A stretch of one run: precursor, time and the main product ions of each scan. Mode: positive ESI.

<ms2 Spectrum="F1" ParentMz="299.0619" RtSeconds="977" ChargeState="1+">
<x>281.201 282.243 283.150 253.284 264.279 243.253 211.132 263.257 271.320 199.195 149.147 239.218 255.273 257.228 207.161 135.136 115.110 270.299 241.265 213.159 237.264 177.184</x>
<abundance>1.000 0.446 0.408 0.252 0.178 0.173 0.172 0.153 0.133 0.118 0.102 0.092 0.082 0.080 0.073 0.072 0.068 0.066 0.063 0.053 0.052 0.049</abundance>
</ms2>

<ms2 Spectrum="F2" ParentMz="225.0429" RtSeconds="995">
<x>166.957 209.029 184.969 105.033 123.115 151.123 108.904 183.112 207.079 183.820 123.039</x>
<abundance>1.000 0.081 0.072 0.040 0.033 0.031 0.030 0.030 0.030 0.026 0.022</abundance>
</ms2>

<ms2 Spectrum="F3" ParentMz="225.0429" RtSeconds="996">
<x>207.162 189.199 179.112 208.177 169.196 97.007 165.194 209.154 211.026 183.152 197.197 137.106 182.183 111.118 109.068 113.087 125.045 69.052 81.094 124.157 164.146 83.115</x>
<abundance>1.000 0.192 0.115 0.113 0.098 0.087 0.074 0.066 0.060 0.060 0.058 0.053 0.053 0.052 0.049 0.048 0.048 0.044 0.044 0.037 0.036 0.034</abundance>
</ms2>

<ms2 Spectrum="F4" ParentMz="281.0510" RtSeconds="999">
<x>281.051 263.236 264.240 245.225 246.229 109.101 123.116 95.085 265.019 135.116</x>
<abundance>1.000 0.017 0.014 0.014 0.008 0.008 0.008 0.007 0.006 0.005</abundance>
</ms2>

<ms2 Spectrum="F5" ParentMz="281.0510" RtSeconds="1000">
<x>263.227 245.238 264.275 221.139 246.236 223.140 123.069 171.217 151.169 207.201 153.099 225.214 111.077 125.100 161.037 175.156 179.200 124.165 181.117 139.144 121.067 165.106</x>
<abundance>1.000 0.326 0.209 0.069 0.065 0.061 0.051 0.050 0.050 0.035 0.027 0.026 0.025 0.025 0.022 0.019 0.018 0.017 0.017 0.015 0.015 0.014</abundance>
</ms2>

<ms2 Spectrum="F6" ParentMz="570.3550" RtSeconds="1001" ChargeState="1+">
<x>184.022 552.410 553.531 507.405 509.334 371.334 527.257 447.414 511.369 377.359 512.374 184.830 483.368 413.718 510.485 485.920 464.108 227.161 124.963 525.366 562.495 403.352</x>
<abundance>1.000 0.850 0.790 0.081 0.045 0.037 0.035 0.034 0.033 0.029 0.026 0.023 0.019 0.019 0.018 0.017 0.016 0.016 0.016 0.015 0.015 0.015</abundance>
</ms2>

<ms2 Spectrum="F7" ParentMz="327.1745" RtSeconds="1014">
<x>169.061 250.949 207.057 309.261 214.206 151.131 205.117 267.040 225.229 284.329 175.022 105.057 269.239 310.352 285.308 233.221 165.170 292.328 197.108 223.215 124.057 295.202</x>
<abundance>1.000 0.617 0.269 0.268 0.164 0.102 0.072 0.057 0.052 0.051 0.043 0.038 0.038 0.034 0.032 0.029 0.029 0.027 0.027 0.025 0.024 0.024</abundance>
</ms2>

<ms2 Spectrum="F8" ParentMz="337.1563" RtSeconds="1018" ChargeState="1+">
<x>337.156 109.101 206.236 144.041 173.126 129.116 150.839 306.055 151.064</x>
<abundance>1.000 0.063 0.044 0.043 0.039 0.035 0.034 0.033 0.033</abundance>
</ms2>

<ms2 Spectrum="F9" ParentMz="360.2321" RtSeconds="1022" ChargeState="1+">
<x>342.260 274.877 343.347 325.065 296.901 315.214 330.360 301.049 305.205 163.064 333.218 275.779 134.950 318.965 242.091 241.125 124.978 318.130 238.094 233.157 245.105 316.924</x>
<abundance>1.000 0.954 0.672 0.407 0.351 0.349 0.349 0.288 0.252 0.232 0.211 0.192 0.172 0.170 0.151 0.148 0.144 0.136 0.115 0.110 0.106 0.101</abundance>
</ms2>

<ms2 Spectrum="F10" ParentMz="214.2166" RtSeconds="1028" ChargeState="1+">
<x>157.998 196.156 197.217 155.145 88.058 156.010 168.121 141.000 154.180 159.140 179.165 114.051 198.180 172.084 157.078 71.066 97.017 111.031 123.103 138.956 133.037 126.000</x>
<abundance>1.000 0.635 0.461 0.344 0.330 0.249 0.188 0.154 0.140 0.129 0.123 0.119 0.104 0.092 0.077 0.073 0.069 0.055 0.052 0.045 0.045 0.031</abundance>
</ms2>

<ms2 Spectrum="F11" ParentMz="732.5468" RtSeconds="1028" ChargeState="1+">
<x>184.073 133.086 177.112 249.265 427.524 213.049 657.296 284.939 231.180 669.901 565.333 730.447 104.860 130.120 210.897 335.831 121.941 496.511</x>
<abundance>1.000 0.482 0.117 0.066 0.065 0.064 0.063 0.062 0.061 0.060 0.057 0.053 0.053 0.052 0.052 0.052 0.047 0.047</abundance>
</ms2>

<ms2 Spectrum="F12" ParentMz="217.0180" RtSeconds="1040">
<x>173.031 199.007 155.049 157.143 156.197 175.139 135.138 213.165 110.982 161.141 128.981 189.098 159.013 171.983 105.118 95.078 185.075 114.022 157.959 171.036 129.940 133.106</x>
<abundance>1.000 0.845 0.793 0.522 0.211 0.184 0.183 0.135 0.131 0.104 0.099 0.090 0.049 0.046 0.035 0.034 0.032 0.032 0.028 0.023 0.015 0.014</abundance>
</ms2>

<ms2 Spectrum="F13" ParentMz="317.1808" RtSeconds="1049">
<x>118.129 299.164 116.955 289.232 300.170 257.060 194.245 205.095 271.278 233.090 261.107 195.100 119.013 189.127 273.103 275.277 207.106 195.997 247.157 217.188 175.124 155.128</x>
<abundance>1.000 0.948 0.775 0.414 0.334 0.312 0.277 0.268 0.245 0.230 0.202 0.192 0.175 0.171 0.152 0.124 0.124 0.111 0.106 0.103 0.092 0.088</abundance>
</ms2>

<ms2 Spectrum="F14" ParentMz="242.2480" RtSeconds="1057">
<x>224.251 225.184 200.101 173.169 144.080 210.239 160.950 233.189 169.087 214.238 149.951 222.198 158.082 83.932 127.120 135.046 56.081 199.249 165.162 145.077 200.986 189.168</x>
<abundance>1.000 0.489 0.141 0.133 0.127 0.107 0.104 0.084 0.078 0.072 0.068 0.067 0.067 0.066 0.065 0.062 0.060 0.058 0.055 0.051 0.047 0.047</abundance>
</ms2>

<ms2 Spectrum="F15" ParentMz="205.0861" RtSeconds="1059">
<x>135.091 149.061 163.203 187.139 177.176 107.083 147.876 164.002 109.150 161.164 118.991 165.105 159.064 81.033 138.152 188.015</x>
<abundance>1.000 0.797 0.566 0.313 0.278 0.158 0.147 0.130 0.119 0.107 0.049 0.047 0.043 0.036 0.027 0.019</abundance>
</ms2>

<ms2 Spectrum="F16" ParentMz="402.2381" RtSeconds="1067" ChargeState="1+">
<x>385.240 384.282 318.231 283.241 357.265 393.873 342.275 344.292 339.303 314.158 342.934 344.975 346.101 289.819 291.022 214.109 265.978 154.918 374.758 358.219 313.267 120.062</x>
<abundance>1.000 0.932 0.802 0.765 0.458 0.272 0.264 0.246 0.238 0.202 0.159 0.131 0.129 0.126 0.107 0.096 0.096 0.096 0.095 0.088 0.083 0.082</abundance>
</ms2>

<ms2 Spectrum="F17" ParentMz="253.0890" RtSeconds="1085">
<x>235.107 211.030 207.188 192.991 195.070 165.141 217.179 123.119 179.108 109.007 151.095 137.123 111.097 236.078 197.080 95.115 97.059 128.903 141.059 83.118 121.118 175.004</x>
<abundance>1.000 0.254 0.229 0.188 0.169 0.121 0.101 0.092 0.090 0.087 0.074 0.071 0.066 0.065 0.065 0.065 0.057 0.055 0.054 0.053 0.051 0.050</abundance>
</ms2>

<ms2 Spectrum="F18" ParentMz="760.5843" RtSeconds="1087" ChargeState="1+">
<x>184.020 743.619 431.191 742.509 505.324 675.374 282.165 283.121 280.920 420.167 504.073 703.051 430.170 635.635 575.626 717.244 610.861 752.424 335.111 606.607 724.839 701.613</x>
<abundance>1.000 0.277 0.171 0.133 0.131 0.124 0.113 0.102 0.087 0.085 0.075 0.073 0.060 0.056 0.055 0.053 0.053 0.047 0.047 0.046 0.045 0.044</abundance>
</ms2>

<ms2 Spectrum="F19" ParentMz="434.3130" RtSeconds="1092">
<x>322.887 416.265 417.344 324.991 169.059 320.881 375.400 377.297 266.230 349.088 322.040 208.961 389.275 265.189 311.747 393.426 191.171 267.148 268.056 371.268 308.197 336.256</x>
<abundance>1.000 0.784 0.730 0.295 0.234 0.200 0.190 0.179 0.179 0.178 0.160 0.159 0.152 0.144 0.131 0.125 0.123 0.122 0.118 0.111 0.107 0.107</abundance>
</ms2>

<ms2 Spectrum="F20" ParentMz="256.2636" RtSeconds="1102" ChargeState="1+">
<x>238.248 239.165 187.138 214.079 173.183 196.215 220.212 210.211 197.039 179.964 183.147 211.140 201.250 177.854 87.932 241.138 175.181 102.041 169.097 213.212 185.201 150.117</x>
<abundance>1.000 0.613 0.332 0.271 0.265 0.235 0.211 0.201 0.161 0.135 0.131 0.121 0.109 0.099 0.083 0.075 0.073 0.073 0.069 0.058 0.058 0.054</abundance>
</ms2>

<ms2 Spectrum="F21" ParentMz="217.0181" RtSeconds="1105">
<x>199.048 155.118 173.096 157.082 189.152 176.026 161.150 147.180 133.151 156.189 128.936 146.060 111.061 212.076 119.071 59.061</x>
<abundance>1.000 0.981 0.716 0.613 0.225 0.170 0.152 0.092 0.059 0.059 0.042 0.040 0.033 0.025 0.013 0.012</abundance>
</ms2>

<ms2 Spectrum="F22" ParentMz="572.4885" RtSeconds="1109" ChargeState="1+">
<x>557.554 460.408 558.622 461.451 500.466 555.406 501.508 418.512 306.298 364.423 554.377 511.351 419.482 485.575 537.455 514.242 499.498 487.300 477.490 476.565 184.104 388.435</x>
<abundance>1.000 0.947 0.491 0.275 0.163 0.097 0.084 0.081 0.070 0.067 0.064 0.057 0.031 0.027 0.026 0.026 0.026 0.025 0.025 0.022 0.021 0.021</abundance>
</ms2>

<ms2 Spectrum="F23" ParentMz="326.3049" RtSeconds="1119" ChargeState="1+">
<x>298.322 251.063 308.283 309.245 284.288 267.144 299.287 291.309 231.278 249.112 285.128 213.192 199.990 232.178 197.144 271.197 265.214 211.070 174.943 183.079 268.219 266.179</x>
<abundance>1.000 0.997 0.885 0.854 0.398 0.218 0.157 0.136 0.119 0.119 0.104 0.098 0.082 0.080 0.078 0.075 0.075 0.072 0.066 0.063 0.061 0.061</abundance>
</ms2>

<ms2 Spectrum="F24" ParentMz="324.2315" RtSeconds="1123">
<x>268.145 306.312 307.342 279.194 212.130 269.265 264.151 265.225 267.284 315.855 281.313 282.314 292.263 250.068 296.294 164.042 238.895 210.067 300.262 107.099 288.274 271.323</x>
<abundance>1.000 0.736 0.589 0.264 0.217 0.205 0.204 0.175 0.174 0.154 0.130 0.126 0.118 0.094 0.088 0.062 0.060 0.053 0.052 0.050 0.047 0.047</abundance>
</ms2>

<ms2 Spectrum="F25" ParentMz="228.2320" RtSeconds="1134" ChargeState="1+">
<x>211.218 210.160 128.078 193.211 168.103 169.044 125.858 129.012 202.029 178.182 135.065 102.113 182.089 199.969 202.837 116.083 121.082 142.170 133.100 84.093</x>
<abundance>1.000 0.985 0.340 0.319 0.261 0.185 0.184 0.171 0.171 0.153 0.145 0.128 0.119 0.110 0.099 0.080 0.055 0.053 0.045 0.039</abundance>
</ms2>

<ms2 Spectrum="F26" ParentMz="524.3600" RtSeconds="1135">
<x>184.073 185.077 186.078 506.351 524.363 104.107</x>
<abundance>1.000 0.298 0.211 0.023 0.023 0.019</abundance>
</ms2>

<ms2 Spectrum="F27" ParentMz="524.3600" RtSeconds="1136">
<x>506.430 183.974 184.977 185.987 504.402 507.420 124.930 339.381</x>
<abundance>1.000 0.880 0.323 0.212 0.040 0.030 0.020 0.011</abundance>
</ms2>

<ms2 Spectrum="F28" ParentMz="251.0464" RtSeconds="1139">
<x>233.206 215.242 175.124 209.138 163.078 195.185 165.200 121.070 193.220 123.119 177.201 145.113 205.056 109.122 167.182 133.143 151.199 138.156 155.173 137.007 205.936 96.933</x>
<abundance>1.000 0.185 0.157 0.120 0.107 0.102 0.086 0.081 0.068 0.055 0.050 0.050 0.047 0.044 0.041 0.038 0.037 0.035 0.034 0.032 0.028 0.026</abundance>
</ms2>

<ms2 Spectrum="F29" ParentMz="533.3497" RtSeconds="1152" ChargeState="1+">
<x>515.491 392.446 524.980 516.392 475.356 473.346 197.203 391.700 403.473 255.272 353.292 435.414 474.227 522.584 315.138 357.280 211.248 423.180 313.197 499.239 483.947 137.077</x>
<abundance>1.000 0.688 0.444 0.432 0.350 0.319 0.135 0.134 0.133 0.133 0.128 0.125 0.123 0.123 0.107 0.102 0.093 0.089 0.087 0.086 0.083 0.081</abundance>
</ms2>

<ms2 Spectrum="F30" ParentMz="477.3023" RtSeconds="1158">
<x>421.263 419.296 420.350 459.405 365.204 416.242 434.329 364.307 460.403 417.369 363.449 433.436 469.098 199.042 432.444 366.004 180.982</x>
<abundance>1.000 0.384 0.325 0.123 0.094 0.094 0.050 0.045 0.032 0.031 0.021 0.019 0.019 0.017 0.016 0.010 0.010</abundance>
</ms2>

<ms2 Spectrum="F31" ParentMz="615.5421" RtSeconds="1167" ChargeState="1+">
<x>503.503 502.431 476.530 504.460 598.454 475.434 460.497 477.430 140.107 416.322 557.249 579.462 415.354 574.059 597.324 363.413 364.353 390.404 607.250 541.419 600.743 580.593</x>
<abundance>1.000 0.290 0.275 0.180 0.133 0.095 0.052 0.044 0.040 0.037 0.022 0.018 0.017 0.015 0.015 0.015 0.014 0.013 0.013 0.011 0.011 0.011</abundance>
</ms2>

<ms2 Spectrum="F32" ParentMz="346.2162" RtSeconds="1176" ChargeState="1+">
<x>207.155 311.302 287.095 329.346 160.108 260.988 283.196 286.271 274.194 261.972 305.121 288.295 250.089 219.169 217.116 153.028 289.197 177.929 230.093 113.140 247.150 243.938</x>
<abundance>1.000 0.471 0.461 0.395 0.381 0.329 0.302 0.286 0.273 0.234 0.222 0.205 0.170 0.143 0.137 0.136 0.124 0.111 0.111 0.109 0.108 0.093</abundance>
</ms2>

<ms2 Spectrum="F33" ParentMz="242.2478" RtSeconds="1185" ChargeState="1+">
<x>225.124 224.182 183.081 200.254 207.179 151.135 215.184 101.989 143.103 196.210 182.120 110.913 145.052 154.911 154.126 223.164 137.009 184.063 138.007 210.193 211.142 147.179</x>
<abundance>1.000 0.851 0.278 0.176 0.149 0.146 0.126 0.115 0.108 0.101 0.101 0.100 0.091 0.087 0.071 0.061 0.059 0.047 0.046 0.041 0.041 0.039</abundance>
</ms2>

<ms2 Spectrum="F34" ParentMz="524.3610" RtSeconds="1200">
<x>506.427 184.042 507.553 463.297 185.053 186.020 504.457 464.314 439.121 480.004 167.998</x>
<abundance>1.000 0.171 0.082 0.080 0.079 0.068 0.039 0.036 0.012 0.011 0.010</abundance>
</ms2>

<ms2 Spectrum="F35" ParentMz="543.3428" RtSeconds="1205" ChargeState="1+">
<x>485.296 535.142 526.498 525.521 499.221 536.677 500.317 284.327 486.136 431.164 327.928 483.330 305.865 216.128 430.224 423.220 393.962 428.878 436.965 459.114 426.408 437.993</x>
<abundance>1.000 0.730 0.174 0.147 0.060 0.058 0.054 0.050 0.049 0.044 0.043 0.040 0.039 0.039 0.037 0.033 0.031 0.029 0.028 0.027 0.027 0.025</abundance>
</ms2>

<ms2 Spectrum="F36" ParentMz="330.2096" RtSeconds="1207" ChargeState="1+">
<x>330.213 128.953 270.243 98.984 291.706 107.001 257.874 109.958</x>
<abundance>1.000 0.379 0.246 0.171 0.143 0.120 0.118 0.110</abundance>
</ms2>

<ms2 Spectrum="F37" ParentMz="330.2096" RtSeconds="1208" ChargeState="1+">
<x>270.210 312.260 313.384 253.094 141.170 254.100 255.173 98.942 71.083 252.118 267.196 256.167 281.270 203.144 272.191 251.060 322.258 315.181 228.066 207.180 273.099 97.015</x>
<abundance>1.000 0.862 0.595 0.502 0.439 0.225 0.218 0.177 0.177 0.171 0.170 0.162 0.152 0.144 0.144 0.140 0.131 0.125 0.120 0.119 0.100 0.099</abundance>
</ms2>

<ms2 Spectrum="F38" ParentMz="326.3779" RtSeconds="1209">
<x>326.375 298.335 308.226 299.324 309.196 250.935 284.261 242.184 266.142 270.251 267.003 207.169 228.226 183.181 175.072 257.301 282.080 310.343 157.013</x>
<abundance>1.000 0.429 0.075 0.066 0.049 0.047 0.019 0.011 0.011 0.010 0.008 0.007 0.007 0.007 0.006 0.006 0.005 0.005 0.005</abundance>
</ms2>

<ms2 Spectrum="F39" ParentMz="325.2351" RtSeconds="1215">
<x>298.296 307.333 284.343 267.317 289.361 308.312 123.046 265.174 283.317 137.080 151.172 207.002 109.090 181.167 83.041 281.222 282.228 125.160 179.095 266.080 165.217 269.310</x>
<abundance>1.000 0.842 0.228 0.172 0.155 0.151 0.150 0.143 0.114 0.112 0.074 0.072 0.068 0.066 0.064 0.063 0.062 0.061 0.059 0.055 0.052 0.049</abundance>
</ms2>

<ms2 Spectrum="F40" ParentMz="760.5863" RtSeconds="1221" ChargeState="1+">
<x>184.008 743.610 606.740 575.604 299.053 760.588 675.226 704.036 742.605 689.754 431.236 436.030 319.931 505.096 592.393 715.780 639.619 739.551 593.400 283.069 430.237 184.951</x>
<abundance>1.000 0.201 0.081 0.066 0.063 0.062 0.061 0.058 0.054 0.041 0.040 0.039 0.039 0.035 0.034 0.033 0.031 0.031 0.031 0.031 0.030 0.030</abundance>
</ms2>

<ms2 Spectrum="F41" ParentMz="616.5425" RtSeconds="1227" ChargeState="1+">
<x>504.453 503.491 477.470 599.541 502.430 476.550 461.515 475.377 532.357 462.480 505.490 598.464 557.216 531.224 519.394 544.569 556.425 364.378 601.762 572.536 460.502 140.103</x>
<abundance>1.000 0.695 0.269 0.200 0.146 0.141 0.092 0.088 0.087 0.075 0.070 0.065 0.042 0.041 0.038 0.035 0.035 0.033 0.030 0.028 0.027 0.024</abundance>
</ms2>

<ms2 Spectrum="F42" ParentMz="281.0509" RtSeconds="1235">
<x>263.215 264.199 246.234 245.146 123.120 165.179 197.189 235.212 220.987 179.184 137.152 184.113 223.181 239.173 142.110 149.148 193.059 207.015 109.087 199.128 112.124 185.148</x>
<abundance>1.000 0.735 0.343 0.199 0.090 0.073 0.068 0.061 0.059 0.053 0.051 0.048 0.047 0.047 0.045 0.044 0.041 0.040 0.040 0.038 0.036 0.034</abundance>
</ms2>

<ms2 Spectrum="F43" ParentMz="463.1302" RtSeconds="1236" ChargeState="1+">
<x>445.400 446.265 444.325 405.378 403.336 255.085 305.202 427.444 333.254 401.246 404.319 435.304 361.353 421.275 454.458 237.143 287.189 402.663 275.152 363.358 309.345 369.231</x>
<abundance>1.000 0.850 0.303 0.252 0.227 0.181 0.142 0.140 0.116 0.111 0.100 0.095 0.085 0.083 0.081 0.081 0.078 0.072 0.070 0.066 0.066 0.065</abundance>
</ms2>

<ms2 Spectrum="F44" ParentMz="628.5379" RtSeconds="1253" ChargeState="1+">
<x>583.517 460.413 628.539 473.380 486.428 598.543</x>
<abundance>1.000 0.261 0.238 0.012 0.011 0.011</abundance>
</ms2>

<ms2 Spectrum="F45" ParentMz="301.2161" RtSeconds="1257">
<x>301.219 217.111 283.288 245.128 284.314 189.148 201.166 203.103 135.113 231.123 153.049 223.103 227.175 175.083 243.079 109.094 255.158 259.153 218.127 148.948 241.122 177.114</x>
<abundance>1.000 0.724 0.624 0.187 0.137 0.078 0.075 0.073 0.066 0.060 0.058 0.058 0.052 0.051 0.051 0.050 0.041 0.041 0.038 0.035 0.031 0.030</abundance>
</ms2>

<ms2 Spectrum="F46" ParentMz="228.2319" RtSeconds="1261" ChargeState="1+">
<x>211.170 193.229 210.047 175.173 128.060 168.827 181.921 186.147 212.264 200.008 184.800 173.179 194.229 123.022 115.028 155.086 116.036 134.948 140.181 110.000 139.046 129.003</x>
<abundance>1.000 0.659 0.456 0.366 0.312 0.179 0.148 0.120 0.097 0.092 0.082 0.062 0.055 0.055 0.050 0.043 0.042 0.041 0.040 0.038 0.033 0.031</abundance>
</ms2>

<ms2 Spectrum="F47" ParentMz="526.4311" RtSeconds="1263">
<x>509.461 508.356 423.298 341.379 421.344 327.391 467.305 491.371 518.143 463.301</x>
<abundance>1.000 0.476 0.150 0.097 0.047 0.024 0.020 0.017 0.013 0.011</abundance>
</ms2>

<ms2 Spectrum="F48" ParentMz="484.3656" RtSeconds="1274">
<x>467.437 104.073 466.452 105.029 399.028 426.381 424.381 425.423 459.728 133.098 421.482 475.523 468.425 397.120 439.319 169.094 243.277 402.958 329.311 427.436 423.248 440.288</x>
<abundance>1.000 0.545 0.339 0.277 0.120 0.103 0.102 0.083 0.077 0.070 0.069 0.068 0.066 0.061 0.051 0.047 0.047 0.047 0.047 0.046 0.045 0.043</abundance>
</ms2>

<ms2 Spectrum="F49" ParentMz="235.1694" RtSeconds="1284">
<x>217.176 179.199 193.092 164.933 218.227 151.098 175.197 149.135 123.103 95.124 125.113 147.135 137.101 189.151 121.080 135.028 199.046 159.109 133.152 180.185 219.230 113.024</x>
<abundance>1.000 0.587 0.448 0.319 0.291 0.205 0.167 0.121 0.105 0.098 0.093 0.087 0.086 0.085 0.082 0.079 0.068 0.060 0.059 0.058 0.058 0.055</abundance>
</ms2>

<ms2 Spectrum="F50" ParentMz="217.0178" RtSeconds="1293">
<x>199.068 155.068 173.030 157.028 189.194 160.977 128.996 175.103 115.061 142.997 111.132 95.117 135.060 200.195 59.064 158.077 201.178 172.096 147.100 90.953 130.020 149.041</x>
<abundance>1.000 0.967 0.623 0.568 0.150 0.106 0.088 0.077 0.072 0.044 0.029 0.027 0.027 0.023 0.019 0.017 0.016 0.015 0.015 0.014 0.014 0.013</abundance>
</ms2>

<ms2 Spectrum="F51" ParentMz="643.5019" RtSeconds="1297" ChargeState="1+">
<x>643.502 531.376 445.316 557.440 489.379 475.313 377.253 501.380 378.260 571.455 514.390 587.429 402.265 570.457 569.449 98.096</x>
<abundance>1.000 0.453 0.224 0.124 0.092 0.035 0.035 0.022 0.014 0.011 0.010 0.008 0.007 0.006 0.005 0.005</abundance>
</ms2>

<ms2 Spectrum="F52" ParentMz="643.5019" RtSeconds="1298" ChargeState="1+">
<x>531.402 557.509 445.354 378.273 489.408 475.331 501.381 482.249 583.280 587.469 613.659 532.318 626.511 377.309 490.468 625.581</x>
<abundance>1.000 0.136 0.120 0.058 0.042 0.036 0.027 0.024 0.022 0.019 0.019 0.015 0.014 0.013 0.012 0.011</abundance>
</ms2>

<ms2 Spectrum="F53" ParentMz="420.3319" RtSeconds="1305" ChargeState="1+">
<x>403.295 171.102 266.264 267.226</x>
<abundance>1.000 0.404 0.285 0.019</abundance>
</ms2>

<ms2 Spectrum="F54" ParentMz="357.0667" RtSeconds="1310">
<x>357.068 287.007 268.997 285.009 296.295 286.009 267.000 128.955 149.060 185.806 220.118 158.027 217.276 175.098 240.144 203.217 97.048</x>
<abundance>1.000 0.272 0.141 0.059 0.057 0.039 0.035 0.031 0.030 0.029 0.028 0.028 0.028 0.027 0.026 0.024 0.022</abundance>
</ms2>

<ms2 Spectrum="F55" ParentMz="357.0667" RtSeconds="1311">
<x>269.023 339.335 338.391 287.022 283.216 341.059 340.378 263.173 268.068 329.328 297.242 201.188 301.322 282.345 161.176 247.293 254.187 209.102 216.172 325.254 225.187 273.080</x>
<abundance>1.000 0.737 0.248 0.194 0.166 0.158 0.149 0.137 0.123 0.110 0.104 0.102 0.099 0.093 0.090 0.088 0.087 0.078 0.076 0.075 0.070 0.069</abundance>
</ms2>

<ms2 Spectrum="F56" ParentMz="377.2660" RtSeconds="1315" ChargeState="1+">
<x>195.045 359.355 133.044 177.149 293.036 89.025 345.342 360.305 341.270 251.138 317.258 315.365 368.929 233.169 321.292 289.311 303.270 332.245 319.397 149.057 205.226 123.141</x>
<abundance>1.000 0.853 0.169 0.158 0.154 0.150 0.149 0.134 0.120 0.120 0.108 0.086 0.083 0.081 0.074 0.071 0.070 0.070 0.061 0.060 0.060 0.058</abundance>
</ms2>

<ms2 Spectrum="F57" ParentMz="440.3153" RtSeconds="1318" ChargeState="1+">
<x>268.291 266.284 267.288 286.302 284.294 366.262 422.297 285.299 128.953 109.101 307.109 124.917 193.193 273.790</x>
<abundance>1.000 0.709 0.312 0.261 0.116 0.085 0.079 0.072 0.068 0.049 0.039 0.038 0.036 0.034</abundance>
</ms2>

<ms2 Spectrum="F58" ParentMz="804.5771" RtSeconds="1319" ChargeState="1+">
<x>605.550 184.073 265.257 339.291 401.440 717.126 194.013 303.275 652.769 132.008 592.855 375.191 300.214 564.756 134.115 342.886 142.932 177.973 119.113</x>
<abundance>1.000 0.143 0.062 0.055 0.055 0.053 0.053 0.053 0.051 0.049 0.048 0.048 0.047 0.047 0.045 0.043 0.042 0.041 0.041</abundance>
</ms2>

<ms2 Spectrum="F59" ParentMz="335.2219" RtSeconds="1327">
<x>317.289 233.121 251.144 85.081 149.009 301.242 275.046 195.067 289.321 249.903 209.220 299.243 167.103 239.183 137.994 320.659 147.063 135.036 237.160 163.195 165.005 270.958</x>
<abundance>1.000 0.646 0.468 0.277 0.251 0.204 0.197 0.160 0.155 0.148 0.128 0.119 0.119 0.101 0.098 0.086 0.083 0.080 0.076 0.072 0.070 0.066</abundance>
</ms2>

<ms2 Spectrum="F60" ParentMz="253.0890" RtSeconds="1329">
<x>235.121 210.986 192.941 194.980 217.209 207.178 174.918 84.999 196.200 137.089 197.061 168.966 128.869 95.022 236.127 59.028 237.156 199.247 161.153 181.107 123.117 151.190</x>
<abundance>1.000 0.463 0.230 0.212 0.198 0.149 0.105 0.096 0.094 0.090 0.089 0.088 0.079 0.075 0.071 0.065 0.065 0.058 0.056 0.046 0.045 0.044</abundance>
</ms2>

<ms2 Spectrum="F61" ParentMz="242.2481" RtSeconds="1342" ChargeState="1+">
<x>242.246 224.232 225.240 183.202 182.115 207.097 199.020 214.225 206.199 181.151 200.113 141.100 197.102 153.875 88.085 184.121 109.066 156.100 213.013 188.240 89.093 196.226</x>
<abundance>1.000 0.158 0.112 0.035 0.030 0.027 0.026 0.023 0.022 0.020 0.017 0.015 0.014 0.014 0.013 0.013 0.013 0.011 0.011 0.010 0.010 0.010</abundance>
</ms2>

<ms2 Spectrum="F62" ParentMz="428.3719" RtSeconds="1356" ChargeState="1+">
<x>309.319 310.313 318.929 341.072 410.275 411.370 317.225 383.381 270.188 316.374 368.341 371.166</x>
<abundance>1.000 0.123 0.087 0.075 0.038 0.027 0.025 0.024 0.024 0.014 0.012 0.010</abundance>
</ms2>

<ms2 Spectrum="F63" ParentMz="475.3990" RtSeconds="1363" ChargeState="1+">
<x>475.400 363.274 321.276 209.151 460.376 403.354 291.230 140.107 347.292 404.312 348.249 235.166 249.180 128.953 289.212</x>
<abundance>1.000 0.428 0.192 0.107 0.068 0.040 0.022 0.020 0.008 0.007 0.007 0.006 0.006 0.006 0.005</abundance>
</ms2>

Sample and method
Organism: Homo sapiens
Acquired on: LTQ Orbitrap Velos
Material: Calu-3 2B4 cells
Method: lipidomics, positive mode
Treatment: MERS-CoV expressing RFP infection
Time: 0 hours
Data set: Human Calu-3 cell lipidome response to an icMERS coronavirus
